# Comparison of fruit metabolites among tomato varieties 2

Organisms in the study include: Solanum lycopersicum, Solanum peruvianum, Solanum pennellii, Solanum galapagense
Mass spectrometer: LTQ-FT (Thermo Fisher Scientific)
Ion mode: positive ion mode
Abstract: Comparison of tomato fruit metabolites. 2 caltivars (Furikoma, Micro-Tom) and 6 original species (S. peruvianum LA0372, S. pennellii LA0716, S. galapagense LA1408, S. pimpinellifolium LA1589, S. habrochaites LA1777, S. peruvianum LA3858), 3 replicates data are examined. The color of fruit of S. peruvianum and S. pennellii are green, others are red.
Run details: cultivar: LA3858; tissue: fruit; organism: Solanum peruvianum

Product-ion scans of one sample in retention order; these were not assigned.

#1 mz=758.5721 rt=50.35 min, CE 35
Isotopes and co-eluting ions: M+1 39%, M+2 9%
249.1516:25 267.1713:12 281.0320:100 295.2422:8 298.8493:19 313.0637:6 325.0551:5 341.1691:20 355.2625:7 385.4014:8 399.9376:15 415.1254:6 425.4734:5 429.0402:7 455.4063:4 477.5336:12 478.4622:20 479.8812:11 487.8712:6 496.4376:28 501.2228:40 502.4016:34 503.1561:11 524.3835:5 547.4107:7 573.3705:58 575.5474:13 578.9855:6 586.7541:17 596.4413:13 617.9281:13 643.8480:13 695.0706:10 712.3396:11 724.8444:13 740.7668:6

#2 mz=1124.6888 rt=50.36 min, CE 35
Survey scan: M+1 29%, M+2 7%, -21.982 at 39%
864.5909:2 994.4553:3 995.5525:6 1038.7461:4 1065.5569:32 1066.6024:100 1067.5764:3 1096.6134:3 1105.7438:9 1106.6370:25

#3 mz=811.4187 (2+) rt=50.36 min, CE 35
538.2759:2 666.1761:13 667.0015:6 680.2413:45 680.9981:17 722.8371:12 723.4926:5 728.1302:4 736.5751:39 737.2089:100 788.3751:15 789.0242:5 793.2799:7 794.0601:8 802.1943:4 994.4722:2 995.4235:4 1065.4961:4 1066.5356:9 1164.5480:10 1165.5649:20 1166.4492:6 1167.5458:2 1221.5054:3 1222.4634:7 1223.5166:3

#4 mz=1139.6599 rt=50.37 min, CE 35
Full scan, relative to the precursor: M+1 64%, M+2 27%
1010.4756:4 1053.5521:3 1081.5248:100 1082.5702:3 1111.6736:3 1121.6042:36

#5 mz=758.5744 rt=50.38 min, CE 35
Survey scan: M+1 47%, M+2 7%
249.0126:8 281.0682:68 299.2664:10 325.1525:5 326.8851:28 332.1885:2 340.8708:24 355.2263:12 428.9120:11 475.0615:8 477.3624:5 478.4363:3 479.7279:3 488.3993:4 496.3378:14 502.4678:100 541.5465:7 573.3432:27 575.4099:9 609.2944:16 617.7376:16 630.6846:15 677.5005:27 678.5590:4 713.9759:5 716.5803:3 734.0545:21 736.4482:13 740.1710:8

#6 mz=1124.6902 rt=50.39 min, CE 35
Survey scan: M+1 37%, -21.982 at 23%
864.5565:2 994.7805:3 995.6176:6 1038.5309:4 1065.7777:32 1066.6401:100 1067.6697:3 1096.7328:4 1105.8884:8 1106.6929:24

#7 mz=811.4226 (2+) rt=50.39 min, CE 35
666.3639:9 671.9224:2 680.0090:16 680.6317:33 722.9834:12 727.6811:3 728.6723:5 736.9351:100 737.8906:3 788.3572:18 789.0402:7 793.6742:9 802.1887:4 1065.4685:4 1066.4949:6 1164.5591:6 1165.5188:16 1166.5815:4 1222.5347:6 1223.4739:3

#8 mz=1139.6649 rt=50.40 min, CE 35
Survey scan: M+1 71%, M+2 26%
1010.6079:3 1053.5284:3 1081.5630:100 1082.5309:3 1111.5366:2 1121.5211:42

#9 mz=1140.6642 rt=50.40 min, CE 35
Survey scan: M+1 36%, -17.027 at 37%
1010.5281:3 1011.5837:4 1053.4949:2 1054.6566:3 1081.5966:69 1082.5973:100 1083.5708:2 1112.6655:3 1121.6827:30 1122.6035:35

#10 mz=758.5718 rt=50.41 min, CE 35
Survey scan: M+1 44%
248.9211:8 250.8711:5 253.1421:3 281.1985:90 298.1515:13 298.9464:3 319.2452:13 326.3062:3 340.9497:18 345.4166:9 355.1691:6 383.0474:6 383.9355:3 415.0712:9 428.9666:29 439.4964:3 477.1580:19 478.4359:45 496.4780:36 501.2333:7 502.3765:100 503.1985:39 506.1641:3 518.8491:5 520.3137:6 547.7872:15 573.5242:42 575.5115:23 580.0424:5 617.7964:15 619.3315:3 629.0809:14 650.8719:7 660.4963:5 730.6683:4 740.2839:6

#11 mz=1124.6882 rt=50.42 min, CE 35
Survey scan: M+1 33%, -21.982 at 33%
995.5796:6 1038.6860:4 1065.8635:24 1066.6177:100 1067.6036:3 1096.6622:3 1106.5088:31

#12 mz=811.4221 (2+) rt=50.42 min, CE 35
308.2331:3 439.1883:2 456.3121:2 666.1888:14 666.9389:5 680.2519:54 680.9933:16 722.7886:13 723.4655:6 727.8234:3 728.4911:5 736.7888:100 737.4555:38 780.4113:3 788.3002:18 788.9778:9 793.3038:7 794.0903:10 802.1744:6 994.4248:3 995.4241:2 1065.3972:5 1066.4619:7 1164.4755:9 1165.4690:19 1166.4993:6 1221.5631:3 1222.5881:11 1223.5472:3

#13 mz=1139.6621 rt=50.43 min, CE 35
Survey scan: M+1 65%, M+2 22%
1010.5259:4 1053.5017:3 1081.5300:100 1111.6299:3 1121.5469:36

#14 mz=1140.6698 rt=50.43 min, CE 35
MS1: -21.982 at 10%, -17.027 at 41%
1010.5372:4 1011.4779:3 1053.6168:3 1054.6176:4 1081.5591:83 1082.5775:100 1111.5493:2 1112.5781:3 1121.5977:30 1122.6057:40

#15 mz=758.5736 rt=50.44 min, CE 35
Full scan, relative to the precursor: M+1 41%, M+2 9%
248.9826:4 253.1246:9 265.1816:9 281.1334:100 283.0378:7 319.2188:4 325.1055:7 340.8691:26 415.1486:22 428.8749:7 477.2040:10 478.2736:15 496.1318:5 502.1396:49 502.7886:9 507.4964:12 520.2079:6 532.6942:10 549.3970:7 552.9774:7 573.4833:30 597.6275:5 610.8822:5 623.3710:6 638.4337:9 654.5223:6 660.5210:5 665.8646:18 679.7493:25 698.7875:5 712.6192:4 715.6962:4 722.7612:8 724.0999:29 731.2098:8 740.6482:15

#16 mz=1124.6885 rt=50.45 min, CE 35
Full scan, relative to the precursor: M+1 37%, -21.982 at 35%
994.8340:2 995.6995:6 1038.6042:3 1065.7944:21 1066.6526:100 1067.6448:3 1096.5676:5 1105.7305:4 1106.6123:25

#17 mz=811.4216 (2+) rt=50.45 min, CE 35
666.2220:14 666.9876:4 680.2164:46 681.0204:15 722.7336:12 723.4916:5 728.2047:5 736.7604:100 737.5419:31 788.3637:20 789.1437:9 793.6107:9 794.5633:3 802.0848:4 994.4254:3 995.4118:5 1065.6216:5 1066.5385:6 1164.5582:8 1165.4873:16 1166.5251:5 1221.5420:3 1222.5690:8 1223.6316:3

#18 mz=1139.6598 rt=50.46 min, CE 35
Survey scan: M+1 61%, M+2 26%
1010.5735:4 1053.5198:3 1081.5201:100 1082.5853:3 1111.5591:3 1121.5903:39

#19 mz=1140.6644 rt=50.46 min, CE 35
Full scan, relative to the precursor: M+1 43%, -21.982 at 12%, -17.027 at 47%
1011.5387:4 1054.6602:3 1081.6519:43 1082.5709:100 1083.6409:3 1112.6855:3 1121.7856:16 1122.6038:40

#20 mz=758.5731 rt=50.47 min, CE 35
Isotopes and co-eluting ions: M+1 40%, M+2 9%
221.2408:4 267.0745:7 281.1418:82 283.8323:7 298.2733:7 298.8812:4 305.2276:12 319.1100:3 327.1558:6 340.8693:24 355.1339:8 358.7125:4 405.7668:3 407.1091:5 415.1786:9 426.5038:4 429.1345:23 442.9918:8 478.3350:18 490.4335:3 496.3544:17 500.3167:8 502.5448:100 503.2986:6 520.3539:3 573.5687:52 575.2789:6 617.1716:12 655.4012:6 660.4663:9 702.5325:27 703.2191:12 735.8692:15 739.3193:7 740.4529:3 741.2478:7

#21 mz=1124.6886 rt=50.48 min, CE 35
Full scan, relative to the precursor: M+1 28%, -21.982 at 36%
864.6000:3 994.5127:2 995.5933:8 1038.6022:4 1065.7568:34 1066.6594:100 1067.6929:3 1096.6116:4 1105.7297:6 1106.6514:28

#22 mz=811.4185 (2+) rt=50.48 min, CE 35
308.2370:3 666.3718:17 671.4534:3 680.2479:51 680.9534:14 722.9886:20 727.7965:4 728.5765:5 736.7873:100 737.5025:40 788.5298:21 793.4156:4 794.0980:11 802.0390:5 994.4705:3 995.5249:3 1065.4867:4 1066.4619:6 1067.5405:2 1164.5376:9 1165.5381:19 1166.5303:7 1221.5715:4 1222.5243:7 1223.5802:2

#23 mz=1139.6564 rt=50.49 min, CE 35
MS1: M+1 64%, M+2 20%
1010.6602:4 1053.5421:3 1081.5234:100 1082.5118:2 1111.5260:3 1121.5994:39

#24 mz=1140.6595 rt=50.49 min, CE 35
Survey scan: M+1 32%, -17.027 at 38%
1010.5536:3 1011.5797:4 1053.5432:2 1054.6674:3 1081.6167:81 1082.5750:100 1111.5316:2 1112.6508:3 1121.6118:31 1122.5732:41

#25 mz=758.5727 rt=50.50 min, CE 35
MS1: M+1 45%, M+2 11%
265.1205:6 281.1992:86 294.9444:6 319.2958:7 325.2000:6 341.1526:42 355.3450:8 405.2025:12 428.9828:29 477.1152:21 478.2825:50 480.3312:5 484.6804:3 501.0927:7 502.4894:100 504.5588:9 535.0165:13 564.2790:17 573.4265:76 575.4271:13 586.9607:14 593.3980:16 596.6058:5 599.6613:6 611.5645:5 615.4867:4 617.5652:7 645.1006:5 660.1845:13 700.3654:18 705.3403:31 731.0726:22 732.3861:6 734.3852:16 739.8633:73 742.5400:13

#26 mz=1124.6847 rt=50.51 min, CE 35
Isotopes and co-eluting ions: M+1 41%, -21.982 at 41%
994.6371:2 995.6162:7 1038.6133:4 1065.8015:24 1066.6492:100 1067.6045:3 1096.6625:3 1105.7521:4 1106.6030:26

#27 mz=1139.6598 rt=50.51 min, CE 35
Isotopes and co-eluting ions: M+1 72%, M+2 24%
1010.6183:4 1053.5928:3 1081.5706:100 1082.5093:3 1111.6704:3 1121.5952:40

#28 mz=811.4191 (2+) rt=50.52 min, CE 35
308.3047:3 456.2458:2 666.1450:15 666.9207:5 680.2499:52 681.0139:13 723.0106:17 727.9527:7 736.7527:100 737.5267:36 788.4908:23 789.4979:3 793.6474:8 794.3873:3 802.1522:5 994.5064:3 995.5925:5 1065.4969:4 1066.4885:6 1067.4407:3 1137.2108:2 1164.7415:13 1165.6113:17 1166.5771:6 1221.5239:3 1222.5522:9 1223.6871:2

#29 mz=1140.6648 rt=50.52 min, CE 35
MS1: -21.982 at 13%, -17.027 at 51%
1010.4906:2 1011.5687:4 1054.6217:3 1081.6016:67 1082.5863:100 1111.5201:2 1112.4951:3 1121.6266:22 1122.6021:40

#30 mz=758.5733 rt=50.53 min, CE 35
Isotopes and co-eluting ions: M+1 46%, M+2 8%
281.0450:94 289.7568:10 298.7022:7 341.1489:30 407.2401:9 415.1773:5 419.2410:6 429.0499:7 433.3231:6 441.2301:5 453.2916:5 477.2449:21 478.4435:33 479.3251:12 483.5031:7 487.6552:12 493.3004:8 496.2698:51 502.4242:100 503.2693:10 515.3217:6 547.0707:10 565.8986:4 567.3585:8 573.5746:41 599.1323:12 600.2293:20 605.3286:5 629.6689:15 678.4255:7 688.7858:8 709.2543:8 716.3661:9 731.3326:6 733.3032:6 741.5766:27

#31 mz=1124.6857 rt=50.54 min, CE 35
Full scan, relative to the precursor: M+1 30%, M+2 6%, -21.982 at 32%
994.6075:3 995.5791:7 1038.6562:3 1065.5903:29 1066.5791:100 1067.6257:3 1096.6672:4 1105.5974:6 1106.5782:25

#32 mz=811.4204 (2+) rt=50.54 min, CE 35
308.1675:2 666.2081:13 666.8903:3 679.7844:11 680.4650:50 681.4408:3 723.0167:16 728.1212:8 736.7496:100 737.4584:33 780.2380:2 788.3226:17 789.0599:8 793.7167:8 794.5094:3 802.0557:4 994.4587:4 995.4101:3 1065.4882:5 1066.4219:8 1164.6472:12 1165.5208:16 1166.5425:7 1221.6454:5 1222.6223:7 1223.6545:2

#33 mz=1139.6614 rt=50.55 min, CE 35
1010.5205:5 1053.5643:3 1081.5576:100 1082.5452:2 1111.7554:2 1121.5723:38

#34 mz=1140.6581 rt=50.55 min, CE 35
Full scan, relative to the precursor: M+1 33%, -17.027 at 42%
1011.5109:4 1081.6293:23 1082.5403:100 1083.6316:3 1112.4592:2 1121.7410:6 1122.6135:39

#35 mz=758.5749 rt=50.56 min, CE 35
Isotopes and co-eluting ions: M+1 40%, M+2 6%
249.1212:18 255.2320:9 265.2243:39 281.1964:31 303.9548:2 305.3822:4 325.0645:16 341.2643:13 355.2631:20 389.2155:3 407.2935:39 422.2190:10 478.8492:9 496.3890:40 498.6103:30 500.4488:11 502.3791:57 503.3970:39 573.5136:100 575.1346:14 602.6967:22 611.0956:5 712.7201:19 730.2365:7 738.5075:3 739.3102:17 741.8366:11

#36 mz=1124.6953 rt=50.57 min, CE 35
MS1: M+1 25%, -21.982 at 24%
864.5182:2 995.6630:6 1038.5044:3 1066.5347:100 1067.6615:4 1096.6211:3 1106.6279:24

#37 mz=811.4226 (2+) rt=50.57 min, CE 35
308.1364:2 439.1143:2 456.2869:3 666.2621:12 666.9124:5 680.2376:54 681.0851:13 722.7968:11 723.4961:5 728.0251:6 736.7283:100 737.4241:32 738.1090:6 788.5127:25 789.4413:2 793.5984:7 794.3060:5 802.0288:5 994.3665:3 995.4119:4 1065.4751:5 1066.4050:5 1067.5300:2 1164.4606:9 1165.5288:18 1166.5009:9 1221.5918:4 1222.5657:11 1223.5520:3

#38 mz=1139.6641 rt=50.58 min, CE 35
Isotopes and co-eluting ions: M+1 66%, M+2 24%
1010.6217:4 1053.5383:3 1081.5540:100 1082.6423:3 1111.4982:3 1121.6135:42

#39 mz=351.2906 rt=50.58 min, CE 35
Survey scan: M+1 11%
235.2463:28 333.2199:100

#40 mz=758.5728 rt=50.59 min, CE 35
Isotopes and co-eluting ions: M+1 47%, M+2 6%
238.7776:4 249.0470:12 250.9140:10 267.3045:7 281.1446:100 285.0079:6 298.7744:14 319.3910:6 325.2165:21 335.7058:6 341.0201:17 389.3959:12 407.3045:7 408.2266:53 415.0505:6 417.3805:4 422.4857:4 440.0468:7 451.5220:5 477.4258:7 478.3591:33 490.1417:8 496.3895:16 498.4113:4 500.5889:18 502.4350:63 503.2783:22 520.4348:16 536.7113:13 573.3454:65 601.6861:6 617.6542:22 660.2071:5 685.8950:4 722.4758:17 727.8942:7
